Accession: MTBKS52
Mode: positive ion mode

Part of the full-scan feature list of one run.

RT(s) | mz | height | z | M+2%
89 | 169.015 | 3.5e2 | 1 | -
89 | 242.994 | 2.0e2 | - | -
89 | 449.980 | 1.3e2 | - | -
89 | 125.025 | 1.2e2 | 1 | -
89 | 143.037 | 1.1e2 | - | -
89 | 228.054 | 5.4e1 | - | -
89 | 337.092 | 5.2e2 | 2 | -
89 | 338.095 | 1.2e2 | - | -
89 | 673.188 | 8.0e1 | - | -
89 | 450.990 | 6.6e1 | - | -
90 | 393.988 | 2.0e2 | - | -
90 | 129.021 | 1.6e2 | - | -
90 | 409.025 | 5.6e1 | - | -
90 | 157.018 | 5.5e1 | - | -
90 | 139.005 | 1.7e2 | - | -
90 | 438.987 | 1.5e2 | - | -
90 | 201.045 | 5.6e1 | - | -
91 | 155.036 | 8.1e1 | - | -
91 | 155.040 | 7.0e1 | - | -
101 | 141.962 | 6.0e1 | - | -
107 | 130.053 | 6.1e1 | - | -
109 | 322.088 | 1.9e2 | 2 | -
109 | 330.064 | 1.1e2 | - | -
109 | 643.181 | 7.0e1 | - | -
109 | 322.587 | 6.3e1 | 2 | -
111 | 113.036 | 1.8e2 | - | -
113 | 182.083 | 4.6e2 | - | -
113 | 165.057 | 3.4e2 | - | -
113 | 136.078 | 1.7e2 | 1 | -
113 | 308.086 | 6.7e1 | - | -
113 | 307.083 | 2.6e2 | 2 | -
113 | 613.166 | 1.7e2 | - | -
113 | 484.118 | 7.9e1 | - | -
113 | 147.047 | 6.6e1 | - | -
113 | 123.047 | 6.3e1 | - | -
114 | 101.024 | 1.6e2 | - | -
114 | 346.063 | 1.6e2 | - | -
114 | 289.980 | 8.1e1 | - | -
114 | 152.060 | 6.4e1 | - | -
114 | 346.059 | 8.7e1 | - | -
118 | 132.103 | 2.6e2 | - | -
118 | 348.074 | 2.2e2 | 1 | -
119 | 269.114 | 3.8e2 | - | -
123 | 132.102 | 4.2e2 | - | -
123 | 152.060 | 6.9e1 | - | -
132 | 568.143 | 6.4e1 | 1 | -
140 | 158.965 | 8.1e1 | - | -
142 | 374.113 | 7.7e1 | - | -
153 | 167.095 | 8.6e1 | - | -
154 | 120.082 | 3.6e2 | 1 | -
163 | 219.137 | 8.2e1 | - | -
176 | 319.146 | 7.9e1 | - | -
176 | 342.217 | 7.1e1 | - | -
183 | 113.967 | 5.8e1 | - | -
185 | 235.149 | 1.7e2 | - | -
192 | 188.072 | 4.8e2 | - | -
192 | 205.101 | 1.7e2 | - | -
192 | 189.079 | 7.6e1 | - | -
194 | 307.177 | 5.4e1 | - | -
196 | 177.060 | 7.8e1 | - | -
200 | 113.967 | 5.6e1 | - | -
202 | 177.057 | 4.1e2 | 1 | -
202 | 386.088 | 7.0e1 | - | -
213 | 177.058 | 2.1e2 | - | -
216 | 581.152 | 2.3e3 | 1 | 9
216 | 563.146 | 5.8e1 | - | -
221 | 611.168 | 9.5e1 | - | -
222 | 655.192 | 7.3e1 | - | -
223 | 581.154 | 3.4e2 | - | -
227 | 595.166 | 8.8e1 | - | -
228 | 580.149 | 1.2e2 | - | -
228 | 613.148 | 1.1e2 | 1 | -
228 | 563.151 | 9.8e1 | - | -
228 | 607.611 | 5.3e1 | 2 | -
228 | 581.150 | 4.5e3 | 1 | 9
228 | 579.142 | 8.0e1 | - | -
228 | 1161.319 | 7.2e1 | - | -
229 | 584.156 | 1.0e2 | - | -
231 | 563.143 | 7.4e1 | - | -
233 | 565.154 | 4.1e3 | 1 | 8
233 | 547.152 | 1.2e2 | - | -
234 | 458.229 | 9.7e1 | - | -
234 | 233.088 | 6.3e1 | - | -
235 | 611.163 | 2.0e3 | 1 | -
235 | 209.158 | 8.8e1 | - | -
235 | 664.081 | 5.3e1 | - | -
239 | 565.160 | 7.7e2 | 1 | 7
240 | 595.170 | 1.9e2 | - | -
243 | 618.077 | 8.2e1 | - | -
243 | 245.193 | 6.1e1 | - | -
244 | 565.137 | 6.2e3 | - | -
244 | 566.161 | 2.9e3 | 1 | 5
244 | 547.151 | 2.4e2 | - | -
244 | 1129.320 | 1.7e2 | 1 | -
244 | 1693.463 | 1.1e2 | 1 | -
244 | 592.115 | 7.2e1 | 2 | -
244 | 1182.221 | 1.1e2 | 1 | -
244 | 587.148 | 7.3e1 | - | -
245 | 566.659 | 5.3e1 | - | -
247 | 431.108 | 7.7e1 | - | -
247 | 449.103 | 2.4e3 | - | -
247 | 450.116 | 6.3e2 | 1 | -
247 | 448.104 | 1.5e2 | - | -
248 | 492.120 | 6.4e1 | - | -
249 | 547.151 | 1.6e2 | - | -
249 | 1182.222 | 5.5e1 | - | -
250 | 565.153 | 4.6e3 | - | -
250 | 318.186 | 8.1e1 | - | -
250 | 625.180 | 6.9e1 | - | -
253 | 596.177 | 1.8e2 | 1 | -
254 | 463.124 | 1.3e3 | 1 | -
254 | 462.121 | 5.6e1 | - | -
255 | 236.186 | 2.8e2 | - | -
257 | 596.174 | 2.5e3 | 1 | 6
257 | 433.118 | 2.8e2 | 1 | -
257 | 649.088 | 1.3e2 | 1 | -
257 | 1242.248 | 1.1e2 | - | -
258 | 648.088 | 1.8e2 | - | -
260 | 480.229 | 1.6e2 | 1 | -
261 | 579.178 | 1.6e2 | 1 | -
263 | 105.037 | 9.7e1 | - | -
263 | 757.206 | 7.3e2 | 1 | -
263 | 179.075 | 1.8e2 | 1 | -
263 | 197.085 | 1.0e2 | - | -
264 | 655.195 | 7.5e1 | - | -
265 | 625.179 | 4.4e3 | 1 | 9
265 | 787.215 | 6.1e2 | 1 | -
265 | 679.107 | 6.2e1 | - | -
265 | 678.090 | 8.6e1 | - | -
267 | 535.149 | 7.3e2 | 1 | -
267 | 480.231 | 1.3e2 | - | -
273 | 433.115 | 1.1e3 | 1 | -
274 | 609.193 | 1.1e2 | 1 | -
274 | 346.220 | 1.8e2 | - | -
278 | 113.967 | 6.8e1 | - | -
279 | 503.199 | 1.2e2 | - | -
282 | 447.123 | 2.8e3 | - | -
282 | 448.135 | 7.8e2 | - | -
282 | 429.123 | 4.0e2 | 1 | -
282 | 947.177 | 6.4e1 | - | -
282 | 915.248 | 7.0e1 | 1 | -
283 | 463.124 | 1.3e3 | - | -
283 | 464.134 | 3.1e2 | 1 | -
284 | 639.195 | 7.3e1 | - | -
285 | 669.173 | 2.8e2 | 1 | -
285 | 271.065 | 7.2e1 | - | -
291 | 801.229 | 1.2e3 | 1 | 11
291 | 459.133 | 2.0e2 | 1 | -
291 | 477.137 | 2.4e3 | 1 | -
291 | 741.208 | 1.6e3 | 1 | 11
291 | 969.276 | 2.0e2 | 1 | 23
292 | 493.130 | 3.9e3 | 1 | -
292 | 331.073 | 2.6e3 | - | -
292 | 332.088 | 7.5e2 | - | -
292 | 333.096 | 1.7e2 | - | -
292 | 1233.347 | 1.0e2 | 1 | -
292 | 986.275 | 6.0e1 | - | -
292 | 1264.360 | 1.5e2 | 1 | 16
292 | 330.081 | 7.3e1 | - | -
293 | 771.221 | 3.7e3 | 1 | 10
293 | 824.129 | 6.1e1 | - | -
293 | 825.144 | 5.7e1 | 1 | -
294 | 360.234 | 2.1e2 | - | -
294 | 364.228 | 7.2e1 | - | -
295 | 655.195 | 9.1e1 | - | -
296 | 301.075 | 3.1e2 | 1 | -
296 | 463.131 | 1.9e2 | 1 | -
299 | 182.194 | 5.6e1 | - | -
302 | 640.204 | 7.8e1 | - | -
302 | 360.233 | 7.0e1 | - | -
303 | 609.185 | 1.2e2 | 1 | -
305 | 577.160 | 2.5e2 | 1 | -
306 | 347.082 | 5.6e1 | - | -
306 | 653.185 | 5.3e1 | - | -
306 | 447.186 | 1.1e2 | - | -
306 | 307.109 | 1.0e2 | - | -
306 | 578.161 | 7.4e1 | - | -
307 | 741.208 | 3.2e2 | 1 | -
309 | 772.221 | 7.5e1 | - | -
309 | 771.224 | 1.9e2 | 1 | -
312 | 503.204 | 7.8e1 | - | -
314 | 875.229 | 9.2e1 | - | -
314 | 130.970 | 6.1e1 | - | -
318 | 493.136 | 1.5e3 | 1 | 7
319 | 463.129 | 2.0e2 | - | -
331 | 493.140 | 1.2e2 | - | -
337 | 128.955 | 5.7e1 | - | -
338 | 158.964 | 1.2e2 | - | -
343 | 689.218 | 9.5e1 | - | -
343 | 579.138 | 1.6e3 | 1 | 7
343 | 578.127 | 5.7e1 | - | -
347 | 549.130 | 3.5e2 | 1 | 8
349 | 805.228 | 6.8e1 | - | -
350 | 745.206 | 1.1e2 | - | -
354 | 775.218 | 6.4e2 | 1 | 12
354 | 727.199 | 6.8e1 | 1 | -
359 | 745.207 | 1.3e2 | 1 | -
359 | 805.227 | 9.6e1 | 1 | -
364 | 775.215 | 5.5e2 | 1 | 15
364 | 727.195 | 5.7e1 | - | -
401 | 128.955 | 6.3e1 | - | -
412 | 186.963 | 5.8e1 | - | -
420 | 130.971 | 7.4e1 | - | -
424 | 331.088 | 9.5e1 | - | -
428 | 275.206 | 2.1e2 | - | -
428 | 293.217 | 1.2e2 | - | -
428 | 195.144 | 5.8e1 | - | -
429 | 364.140 | 8.2e1 | - | -
432 | 186.961 | 5.4e1 | - | -
437 | 130.969 | 5.9e1 | - | -
437 | 158.966 | 1.5e2 | - | -
438 | 113.967 | 7.6e1 | - | -
444 | 130.969 | 5.2e1 | - | -
454 | 295.233 | 1.1e2 | 1 | -
454 | 195.144 | 9.0e1 | - | -
454 | 277.222 | 7.9e1 | 1 | -
492 | 186.963 | 5.4e1 | - | -
493 | 130.971 | 7.0e1 | - | -
532 | 128.957 | 5.6e1 | - | -
534 | 128.954 | 5.3e1 | - | -
535 | 130.971 | 5.6e1 | - | -
543 | 387.185 | 5.0e2 | 1 | -
543 | 105.072 | 6.7e1 | - | -
544 | 432.246 | 1.7e2 | - | -
544 | 418.227 | 9.7e1 | - | -
544 | 409.166 | 7.6e1 | - | -
546 | 433.246 | 5.5e1 | - | -
550 | 418.232 | 9.7e1 | - | -
566 | 130.971 | 5.4e1 | - | -
577 | 113.968 | 6.2e1 | 1 | -
578 | 158.966 | 1.2e2 | - | -
615 | 497.319 | 1.4e2 | - | -
615 | 699.368 | 1.2e2 | - | -
616 | 694.410 | 1.5e2 | 1 | 13
616 | 659.372 | 1.2e2 | - | -
616 | 367.152 | 8.2e1 | - | -
616 | 731.300 | 6.6e1 | 1 | -
616 | 261.226 | 6.3e1 | - | -
616 | 366.153 | 5.7e1 | - | -
616 | 335.264 | 5.6e1 | - | -
616 | 353.275 | 3.1e2 | 1 | -
623 | 476.285 | 1.1e2 | - | -
625 | 659.372 | 6.9e1 | - | -
626 | 518.330 | 2.8e2 | 1 | -
626 | 519.331 | 8.9e1 | - | -
632 | 694.411 | 1.2e2 | - | -
632 | 353.275 | 2.5e2 | 1 | -
632 | 730.298 | 9.4e1 | 1 | -
633 | 699.366 | 7.5e1 | 1 | 24
637 | 476.286 | 1.0e2 | 1 | -
641 | 694.416 | 7.0e1 | - | -
648 | 518.338 | 9.4e1 | - | -
655 | 277.222 | 2.6e2 | 1 | -
656 | 158.967 | 9.0e1 | - | -
665 | 333.248 | 1.8e2 | 1 | -
670 | 478.299 | 3.4e2 | 1 | -
672 | 520.345 | 9.0e2 | 1 | 7
675 | 579.294 | 1.3e2 | 1 | -
677 | 353.275 | 1.7e2 | 1 | -
678 | 497.318 | 6.6e1 | - | -
681 | 522.306 | 1.0e2 | 1 | -
685 | 478.301 | 3.2e2 | 1 | -
686 | 487.252 | 5.5e1 | - | -
687 | 335.266 | 1.3e2 | 1 | -
688 | 520.347 | 6.2e2 | 1 | -
693 | 537.308 | 8.5e1 | 1 | -
693 | 353.276 | 1.9e2 | - | -
696 | 521.355 | 1.1e2 | - | -
698 | 337.280 | 5.6e1 | 1 | -
702 | 279.239 | 5.9e1 | - | -
703 | 279.234 | 6.7e1 | - | -
719 | 440.364 | 7.5e1 | - | -
720 | 410.357 | 5.3e1 | - | -
720 | 335.284 | 1.2e2 | - | -
720 | 357.268 | 6.9e1 | - | -
720 | 380.339 | 6.6e1 | 1 | -
720 | 424.366 | 5.7e1 | - | -
721 | 335.279 | 1.1e2 | - | -
721 | 401.296 | 8.8e1 | 1 | -
721 | 380.343 | 6.3e1 | - | -
721 | 366.331 | 5.7e1 | - | -
724 | 454.304 | 1.1e2 | 1 | -
725 | 158.965 | 5.3e1 | - | -
727 | 496.346 | 3.0e2 | 1 | -
732 | 522.363 | 1.5e2 | 1 | -
749 | 522.368 | 9.3e1 | - | -
749 | 139.992 | 6.1e1 | - | -
750 | 522.362 | 9.3e1 | - | -
750 | 141.969 | 5.3e1 | - | -
773 | 337.282 | 8.9e1 | - | -
803 | 184.989 | 5.3e1 | - | -
808 | 139.995 | 6.3e1 | - | -
810 | 539.207 | 6.0e1 | - | -
810 | 143.965 | 5.4e1 | - | -
811 | 505.266 | 5.9e1 | - | -
812 | 311.264 | 3.3e2 | 1 | -
812 | 465.268 | 1.2e2 | - | -
812 | 483.278 | 5.6e1 | - | -
814 | 505.258 | 5.8e1 | - | -
815 | 539.198 | 7.8e1 | - | -
818 | 505.254 | 5.5e1 | - | -
819 | 505.262 | 6.2e1 | - | -
832 | 143.963 | 6.7e1 | - | -
846 | 143.966 | 6.7e1 | - | -
846 | 243.889 | 5.5e1 | - | -
848 | 184.991 | 6.7e1 | - | -
850 | 143.964 | 7.1e1 | - | -
852 | 139.993 | 9.2e1 | - | -
852 | 243.892 | 5.5e1 | - | -
859 | 184.995 | 5.4e1 | - | -
867 | 184.991 | 7.5e1 | - | -
872 | 447.260 | 9.9e1 | - | -
875 | 465.269 | 1.1e2 | 1 | -
876 | 447.256 | 9.3e1 | - | -
879 | 637.318 | 5.9e1 | 1 | -
892 | 282.285 | 9.5e1 | - | -
894 | 313.281 | 1.1e2 | - | -
898 | 143.964 | 7.9e1 | - | -
900 | 243.893 | 9.5e1 | - | -
903 | 243.892 | 9.2e1 | - | -
906 | 141.988 | 1.1e2 | - | -
907 | 284.921 | 5.3e1 | - | -
908 | 113.019 | 9.7e1 | - | -
908 | 186.987 | 5.9e1 | - | -
909 | 165.998 | 5.3e1 | - | -
911 | 112.521 | 1.0e2 | - | -
911 | 182.970 | 6.0e1 | - | -
912 | 139.993 | 2.0e2 | - | -
912 | 184.992 | 1.2e2 | - | -
913 | 143.966 | 1.2e2 | - | -
914 | 100.511 | 2.1e2 | - | -
914 | 507.278 | 6.7e1 | - | -
916 | 115.969 | 6.2e1 | - | -
916 | 111.018 | 8.3e2 | - | -
917 | 111.524 | 1.5e2 | - | -
917 | 100.014 | 6.6e1 | - | -
917 | 112.018 | 4.6e2 | - | -
918 | 593.287 | 1.2e2 | 1 | -
919 | 141.002 | 7.0e1 | - | -
919 | 550.550 | 5.7e1 | 1 | -
923 | 141.000 | 7.8e1 | - | -
924 | 141.989 | 8.3e1 | - | -
925 | 538.537 | 5.5e1 | - | -
930 | 550.546 | 5.6e1 | - | -
934 | 620.619 | 5.6e1 | 1 | -
935 | 243.890 | 6.7e1 | - | -
937 | 339.354 | 6.6e1 | - | -
939 | 606.605 | 6.0e1 | - | -
940 | 576.560 | 5.9e1 | - | -
940 | 338.349 | 3.0e2 | - | -
941 | 406.338 | 1.8e2 | 1 | -
941 | 592.588 | 5.8e1 | - | -
941 | 384.356 | 1.0e2 | - | -
942 | 604.590 | 5.4e1 | - | -
943 | 554.579 | 5.8e1 | - | -
945 | 606.604 | 5.3e1 | - | -
946 | 578.572 | 6.7e1 | - | -
947 | 634.638 | 5.8e1 | - | -
947 | 590.575 | 5.5e1 | - | -
948 | 566.575 | 7.4e1 | - | -
948 | 620.625 | 6.6e1 | - | -
949 | 594.606 | 7.4e1 | 1 | -
951 | 184.993 | 7.5e1 | - | -
951 | 592.588 | 6.9e1 | - | -
952 | 608.618 | 5.7e1 | - | -
952 | 590.580 | 5.9e1 | - | -
953 | 564.555 | 6.7e1 | - | -
953 | 606.608 | 6.1e1 | - | -
953 | 564.560 | 6.9e1 | - | -
955 | 338.346 | 8.5e1 | - | -
955 | 550.543 | 6.2e1 | 1 | -
955 | 580.592 | 6.6e1 | - | -
956 | 618.600 | 6.0e1 | - | -
958 | 284.301 | 1.2e2 | - | -
958 | 564.558 | 8.1e1 | - | -
958 | 580.584 | 7.5e1 | - | -
958 | 566.570 | 6.7e1 | - | -
958 | 636.653 | 6.2e1 | - | -
958 | 554.574 | 5.9e1 | - | -
959 | 604.589 | 6.5e1 | - | -
960 | 576.558 | 6.5e1 | - | -
960 | 638.662 | 5.4e1 | - | -
961 | 550.550 | 6.4e1 | - | -
961 | 144.986 | 6.5e1 | - | -
961 | 618.604 | 6.4e1 | 1 | -
962 | 310.317 | 3.3e2 | 1 | -
962 | 578.573 | 7.5e1 | 1 | -
962 | 580.589 | 7.3e1 | - | -
962 | 632.617 | 5.8e1 | - | -
964 | 648.652 | 5.6e1 | - | -
964 | 650.662 | 5.4e1 | 1 | 79
965 | 622.635 | 6.4e1 | 1 | -
966 | 636.640 | 5.6e1 | - | -
967 | 620.618 | 7.1e1 | 1 | -
967 | 566.575 | 6.9e1 | - | -
968 | 636.654 | 6.4e1 | - | -
969 | 594.602 | 8.1e1 | 1 | -
970 | 590.571 | 6.9e1 | - | -
970 | 568.589 | 8.2e1 | 1 | -
970 | 590.582 | 6.0e1 | - | -
